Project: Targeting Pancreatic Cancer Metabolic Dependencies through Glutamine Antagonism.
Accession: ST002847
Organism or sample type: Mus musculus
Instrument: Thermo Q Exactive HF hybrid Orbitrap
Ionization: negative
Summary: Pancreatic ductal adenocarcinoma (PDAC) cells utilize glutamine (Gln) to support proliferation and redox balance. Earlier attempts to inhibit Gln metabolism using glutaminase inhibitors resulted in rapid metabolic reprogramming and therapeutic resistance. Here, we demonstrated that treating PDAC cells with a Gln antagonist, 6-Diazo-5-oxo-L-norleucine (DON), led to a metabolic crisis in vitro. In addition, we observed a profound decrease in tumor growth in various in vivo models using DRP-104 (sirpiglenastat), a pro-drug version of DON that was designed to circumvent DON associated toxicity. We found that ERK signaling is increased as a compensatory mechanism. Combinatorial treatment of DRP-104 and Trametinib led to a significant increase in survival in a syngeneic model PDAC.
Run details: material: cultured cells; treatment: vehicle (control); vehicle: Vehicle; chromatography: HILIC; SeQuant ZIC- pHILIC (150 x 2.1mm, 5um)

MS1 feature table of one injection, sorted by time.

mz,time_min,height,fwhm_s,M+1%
225.908,2.02,4.1e4,42,-
121.935,2.02,4.1e4,5,-
279.009,2.02,3.7e4,36,-
258.920,2.02,2.8e4,28,-
121.912,2.02,2.8e4,4,-
318.948,2.02,2.6e4,95,-
212.834,2.04,3.5e4,65,-
185.081,2.04,2.8e4,16,-
166.092,2.11,7.6e4,16,-
139.006,2.13,1.7e5,14,-
106.060,2.13,9.5e4,8,-
131.035,2.15,1.7e5,10,-
120.056,2.15,1.1e5,18,-
171.066,2.15,9.8e4,15,7
118.040,2.15,9.2e4,10,-
130.040,2.15,8.9e4,10,-
157.051,2.15,8.3e4,11,-
150.066,2.15,5.0e4,47,-
107.055,2.15,4.2e4,10,-
96.055,2.15,3.7e4,8,-
190.073,2.15,2.9e4,10,-
134.865,2.15,2.7e4,13,-
125.899,2.18,1.7e5,8,-
127.896,2.18,2.8e4,17,-
814.558,2.23,7.4e4,31,43
106.060,2.23,6.6e4,7,-
166.093,2.23,4.2e4,9,-
187.061,2.23,2.7e4,9,-
379.752,2.26,1.4e5,19,63
758.495,2.26,9.2e4,19,43
732.480,2.26,7.7e4,19,56
449.248,2.26,7.5e4,16,53
801.563,2.26,7.3e4,23,-
911.562,2.26,7.2e4,24,64
810.527,2.26,6.6e4,21,-
797.531,2.26,5.2e4,23,57
462.257,2.26,3.9e4,13,79
463.288,2.26,3.5e4,11,-
871.532,2.26,3.1e4,11,-
485.363,2.26,2.7e4,7,-
479.283,2.29,1.8e5,19,31
771.516,2.29,1.3e5,17,47
463.264,2.29,1.1e5,13,50
499.378,2.29,1.0e5,17,38
799.547,2.29,9.0e4,19,49
473.281,2.29,8.6e4,16,-
719.485,2.29,7.0e4,17,48
190.073,2.29,5.8e4,18,-
147.066,2.29,5.3e4,14,-
873.548,2.29,5.1e4,23,64
812.543,2.29,4.8e4,33,60
795.517,2.29,4.5e4,11,46
717.470,2.29,4.2e4,16,-
847.567,2.29,3.9e4,26,-
172.062,2.29,3.8e4,14,-
743.484,2.29,3.4e4,11,60
784.513,2.29,3.2e4,13,-
808.510,2.29,2.8e4,8,-
833.516,2.33,1.9e5,19,44
392.760,2.33,1.8e5,19,41
697.290,2.33,1.0e5,11,36
857.515,2.33,1.0e5,17,51
913.578,2.33,9.1e4,28,59
121.935,2.33,9.0e4,8,-
393.373,2.33,8.3e4,16,-
485.068,2.33,6.3e4,12,-
78.048,2.33,6.2e4,39,-
869.552,2.33,6.1e4,17,45
909.546,2.33,5.3e4,19,-
378.744,2.33,4.4e4,12,-
713.266,2.33,4.4e4,8,-
791.484,2.33,3.8e4,12,-
875.563,2.33,3.7e4,21,-
701.509,2.33,3.7e4,23,-
395.388,2.33,3.6e4,16,-
323.295,2.33,3.3e4,12,-
370.277,2.33,3.1e4,18,-
769.500,2.33,2.9e4,11,-
481.299,2.33,2.8e4,16,-
239.059,2.37,1.6e5,19,-
223.027,2.37,1.4e5,19,-
363.326,2.37,8.9e4,19,32
802.561,2.37,5.5e4,41,47
871.567,2.37,5.0e4,24,-
313.077,2.37,4.6e4,23,-
764.523,2.37,4.4e4,19,-
816.536,2.37,3.9e4,15,-
697.478,2.37,3.1e4,30,-
374.284,2.37,3.0e4,12,-
173.082,2.37,3.0e4,12,-
727.526,2.37,2.9e4,17,-
811.530,2.37,2.7e4,20,-
835.531,2.40,1.7e5,19,41
335.295,2.40,1.5e5,28,27
106.020,2.40,1.2e5,25,-
285.221,2.40,1.2e5,31,-
106.059,2.40,1.1e5,8,-
508.471,2.40,1.0e5,19,23
790.522,2.40,1.0e5,33,-
416.345,2.40,6.8e4,28,-
699.494,2.40,6.7e4,36,62
134.035,2.40,5.8e4,8,-
844.568,2.40,5.3e4,58,-
394.771,2.40,4.9e4,23,-
82.029,2.40,4.9e4,8,-
833.608,2.40,4.8e4,219,-
356.288,2.40,4.3e4,26,-
175.062,2.40,4.0e4,23,-
162.066,2.40,3.6e4,14,-
160.050,2.40,2.8e4,12,-
297.047,2.40,2.8e4,14,-
333.279,2.44,1.7e5,26,-
417.357,2.44,1.7e5,28,24
121.912,2.44,1.2e5,16,-
78.026,2.44,9.5e4,14,-
764.504,2.44,9.3e4,32,-
522.488,2.44,6.4e4,14,-
417.336,2.44,6.3e4,32,-
309.377,2.44,5.9e4,24,-
698.556,2.44,5.5e4,25,69
805.576,2.44,5.3e4,26,-
830.589,2.44,4.1e4,26,-
873.582,2.44,3.4e4,24,-
265.253,2.44,3.4e4,13,-
620.597,2.44,3.1e4,25,-
717.525,2.44,2.9e4,18,-
562.519,2.44,2.9e4,17,-
722.510,2.46,1.5e5,49,-
121.955,2.46,1.3e5,7,-
78.037,2.46,9.6e4,7,-
329.269,2.46,9.3e4,22,-
297.279,2.46,7.3e4,26,-
673.479,2.46,5.0e4,42,-
91.037,2.46,4.5e4,56,-
121.952,2.46,3.3e4,21,-
121.909,2.46,3.1e4,33,-
361.311,2.46,3.0e4,12,-
419.256,2.46,3.0e4,21,-
808.596,2.46,2.7e4,19,-
309.222,2.50,5.7e4,28,-
112.984,2.50,3.8e4,19,-
307.194,2.50,3.7e4,15,-
740.522,2.50,3.6e4,18,-
307.360,2.50,3.2e4,15,-
445.271,2.50,2.9e4,45,-
828.574,2.50,2.8e4,18,-
819.556,2.52,1.6e5,55,-
121.935,2.52,1.6e5,11,-
78.049,2.52,1.6e5,12,-
325.274,2.52,1.2e5,28,-
239.237,2.52,7.7e4,25,-
487.740,2.52,7.0e4,13,-
329.305,2.52,7.0e4,26,-
312.298,2.52,6.2e4,26,-
340.203,2.52,5.9e4,33,-
339.290,2.52,5.8e4,28,-
121.940,2.52,5.7e4,12,-
78.045,2.52,5.7e4,26,-
387.310,2.52,5.1e4,27,-
766.519,2.52,4.9e4,45,-
305.344,2.52,4.7e4,17,-
121.944,2.52,4.7e4,37,-
121.950,2.52,4.2e4,29,-
303.327,2.52,4.2e4,15,-
78.044,2.52,3.9e4,17,-
834.618,2.52,3.8e4,23,-
481.256,2.52,3.6e4,24,-
134.046,2.52,3.6e4,26,-
71.013,2.52,3.5e4,32,-
121.927,2.52,3.5e4,32,-
143.107,2.52,3.4e4,24,-
539.523,2.52,3.1e4,19,-
78.027,2.55,1.6e5,11,-
509.286,2.55,1.4e5,31,28
647.616,2.55,1.3e5,34,22
778.557,2.55,1.2e5,50,-
742.537,2.55,1.2e5,57,38
618.581,2.55,9.6e4,40,54
293.248,2.55,9.1e4,26,-
327.289,2.55,6.8e4,28,-
791.526,2.55,6.8e4,32,-
291.199,2.55,6.3e4,16,-
330.251,2.55,6.2e4,28,-
288.241,2.55,5.5e4,17,-
279.163,2.55,5.1e4,16,-
726.542,2.55,5.0e4,121,-
319.264,2.55,4.9e4,31,-
323.258,2.55,4.7e4,23,-
645.448,2.55,4.4e4,41,-
487.555,2.55,4.1e4,17,-
334.283,2.55,3.9e4,26,-
279.148,2.55,3.9e4,16,-
767.542,2.55,3.8e4,26,-
267.269,2.55,3.7e4,20,-
321.219,2.55,3.7e4,18,-
806.552,2.55,3.5e4,25,-
373.295,2.55,3.4e4,23,-
369.337,2.55,3.4e4,23,-
728.558,2.55,2.7e4,23,-
121.956,2.58,1.5e5,9,-
793.540,2.58,1.4e5,55,39
277.217,2.58,1.3e5,19,29
121.934,2.58,1.3e5,16,-
157.050,2.58,1.2e5,7,-
487.733,2.58,1.1e5,11,-
321.242,2.58,9.1e4,20,-
78.039,2.58,8.7e4,22,-
277.184,2.58,8.0e4,12,-
78.060,2.58,7.4e4,16,-
295.227,2.58,7.1e4,21,-
91.039,2.58,6.6e4,24,-
250.144,2.58,6.4e4,14,-
822.575,2.58,6.2e4,31,-
309.180,2.58,6.0e4,31,-
149.046,2.58,5.9e4,45,-
249.149,2.58,5.8e4,14,-
329.046,2.58,5.5e4,32,-
316.025,2.58,5.4e4,20,-
332.267,2.58,5.3e4,35,-
374.113,2.58,5.1e4,22,-
303.136,2.58,5.0e4,23,-
322.165,2.58,4.7e4,15,-
78.041,2.58,4.7e4,24,-
91.005,2.58,4.2e4,66,-
765.508,2.58,4.2e4,21,-
305.151,2.58,4.0e4,28,-
307.165,2.58,3.6e4,23,-
326.990,2.58,3.6e4,7,-
216.771,2.58,3.2e4,15,-
279.317,2.58,3.0e4,22,-
121.916,2.58,2.7e4,29,-
299.258,2.62,1.8e5,21,25
253.289,2.62,1.7e5,14,-
78.026,2.62,1.4e5,20,-
78.038,2.62,1.3e5,12,-
314.029,2.62,1.2e5,21,-
269.212,2.62,1.2e5,20,-
227.262,2.62,7.7e4,14,-
291.232,2.62,6.8e4,22,-
121.978,2.62,5.7e4,26,-
671.464,2.62,5.6e4,43,-
374.373,2.62,5.3e4,26,-
714.506,2.62,5.3e4,31,-
78.046,2.62,5.2e4,22,-
239.201,2.62,5.1e4,18,-
487.909,2.62,3.6e4,27,-
738.506,2.62,3.6e4,37,-
816.573,2.62,3.5e4,40,-
239.067,2.62,3.4e4,7,-
437.266,2.62,3.3e4,31,-
121.867,2.62,3.1e4,24,-
78.035,2.62,2.7e4,17,-
295.069,2.62,2.7e4,11,-
251.201,2.64,1.6e5,21,21
277.144,2.64,1.4e5,17,-
319.227,2.64,9.8e4,17,-
723.513,2.64,7.7e4,35,-
78.059,2.64,6.7e4,11,-
78.015,2.64,6.6e4,16,-
749.528,2.64,6.5e4,40,-
222.157,2.64,5.9e4,15,-
248.581,2.64,5.8e4,14,-
293.264,2.64,5.8e4,13,-
538.520,2.64,5.6e4,31,-
121.942,2.64,4.8e4,40,-
315.188,2.64,4.7e4,31,-
298.156,2.64,4.6e4,12,-
78.024,2.64,4.4e4,29,-
319.190,2.64,4.2e4,21,-
903.460,2.64,4.2e4,17,84
78.003,2.64,3.6e4,34,-
610.371,2.64,3.6e4,24,-
285.134,2.64,3.4e4,48,-
121.964,2.64,3.4e4,14,-
390.238,2.64,3.3e4,14,-
121.966,2.64,3.2e4,26,-
271.227,2.67,1.8e5,17,20
121.910,2.67,1.7e5,7,-
847.587,2.67,1.7e5,144,-
78.048,2.67,1.5e5,7,-
623.318,2.67,1.4e5,26,35
763.558,2.67,1.1e5,40,49
301.216,2.67,1.0e5,22,-
804.573,2.67,9.4e4,61,-
750.542,2.67,8.3e4,60,63
239.139,2.67,8.3e4,51,-
487.722,2.67,8.0e4,12,-
213.185,2.67,7.7e4,16,-
209.154,2.67,6.8e4,11,-
716.521,2.67,6.5e4,62,-
121.889,2.67,6.2e4,26,-
319.154,2.67,6.1e4,15,-
766.539,2.67,5.8e4,62,-
235.169,2.67,5.8e4,21,-
584.355,2.67,5.5e4,37,-
568.360,2.67,5.3e4,40,-
361.295,2.67,5.1e4,20,-
241.071,2.67,4.5e4,28,-
239.128,2.67,3.8e4,18,-
220.178,2.67,3.3e4,38,-
121.949,2.67,3.2e4,30,-
92.024,2.70,1.8e5,14,-
121.931,2.70,1.7e5,9,-
253.291,2.70,1.6e5,7,-
171.067,2.70,1.4e5,17,-
205.159,2.70,1.4e5,27,-
220.146,2.70,1.3e5,13,-
133.051,2.70,1.2e5,10,-
78.025,2.70,1.1e5,11,-
186.077,2.70,1.0e5,17,-
78.037,2.70,9.5e4,9,-
227.264,2.70,9.0e4,9,-
148.050,2.70,8.9e4,28,-
295.154,2.70,8.0e4,13,-
78.014,2.70,6.0e4,16,-
190.072,2.70,5.7e4,22,-
585.339,2.70,5.0e4,29,-
223.170,2.70,4.7e4,17,-
82.029,2.70,4.5e4,25,-
327.180,2.70,4.0e4,31,-
321.170,2.70,4.0e4,11,-
78.043,2.70,3.9e4,39,-
185.082,2.70,3.8e4,40,-
138.066,2.70,3.4e4,16,-
78.057,2.70,2.9e4,31,-
121.955,2.73,1.6e5,11,-
248.079,2.73,1.6e5,18,-
163.061,2.73,1.4e5,12,-
78.048,2.73,1.3e5,22,-
619.286,2.73,1.1e5,24,-
185.154,2.73,1.1e5,14,-
293.085,2.73,1.0e5,13,-
130.040,2.73,9.9e4,13,-
198.078,2.73,8.5e4,23,-
197.154,2.73,8.5e4,14,-
279.196,2.73,7.7e4,15,-
213.088,2.73,7.2e4,20,-
150.066,2.73,6.1e4,27,-
724.526,2.73,5.9e4,96,-
175.062,2.73,5.6e4,21,-
252.100,2.73,5.3e4,13,-
779.561,2.73,5.1e4,62,-
625.334,2.73,4.4e4,23,-
172.062,2.73,4.4e4,18,-
383.951,2.73,4.2e4,17,-
359.280,2.73,3.7e4,25,-
144.056,2.73,3.6e4,14,-
297.170,2.73,3.3e4,11,-
84.008,2.73,3.3e4,23,-
225.149,2.73,3.2e4,19,-
128.034,2.73,2.8e4,19,-
121.911,2.76,1.3e5,11,-
143.914,2.76,1.3e5,8,-
287.258,2.76,6.6e4,27,-
134.035,2.76,6.5e4,21,-
381.953,2.76,4.4e4,11,-
78.958,2.76,3.8e4,30,-
351.217,2.76,3.3e4,19,-
325.165,2.76,3.2e4,16,-
301.274,2.76,3.1e4,14,-
267.196,2.76,3.1e4,16,-
337.237,2.76,3.0e4,12,-
243.099,2.76,2.8e4,14,-
595.287,2.78,7.3e4,26,-
147.067,2.78,5.8e4,14,-
243.196,2.78,4.9e4,22,-
91.039,2.78,4.7e4,13,-
241.180,2.78,3.7e4,12,-
124.050,2.78,3.4e4,16,-
291.123,2.78,3.2e4,8,-
215.164,2.78,3.0e4,5,-
241.144,2.78,2.6e4,27,-
464.313,2.81,1.3e5,40,27
220.083,2.81,1.2e5,34,-
462.298,2.81,1.2e5,35,25
583.343,2.81,7.9e4,33,-
494.251,2.81,7.5e4,23,-
409.235,2.81,6.8e4,39,-
500.277,2.81,5.6e4,30,-
572.291,2.81,4.8e4,18,-
213.149,2.81,4.7e4,10,-
152.995,2.81,2.7e4,14,-
435.251,2.83,1.3e5,32,23
121.935,2.83,1.2e5,9,-
90.008,2.83,1.0e5,9,-
136.050,2.83,9.7e4,16,-
186.078,2.83,8.7e4,12,-
78.039,2.83,7.4e4,39,-
215.970,2.83,6.7e4,11,-
583.323,2.83,6.1e4,32,-
122.035,2.83,5.8e4,16,-
95.024,2.83,4.4e4,15,-
225.076,2.83,4.4e4,16,-
252.100,2.83,4.3e4,8,-
496.267,2.83,3.9e4,21,-
78.062,2.83,3.9e4,14,-
204.140,2.83,3.5e4,10,-
111.019,2.83,3.4e4,12,-
121.961,2.83,3.3e4,31,-
121.979,2.83,3.2e4,11,-
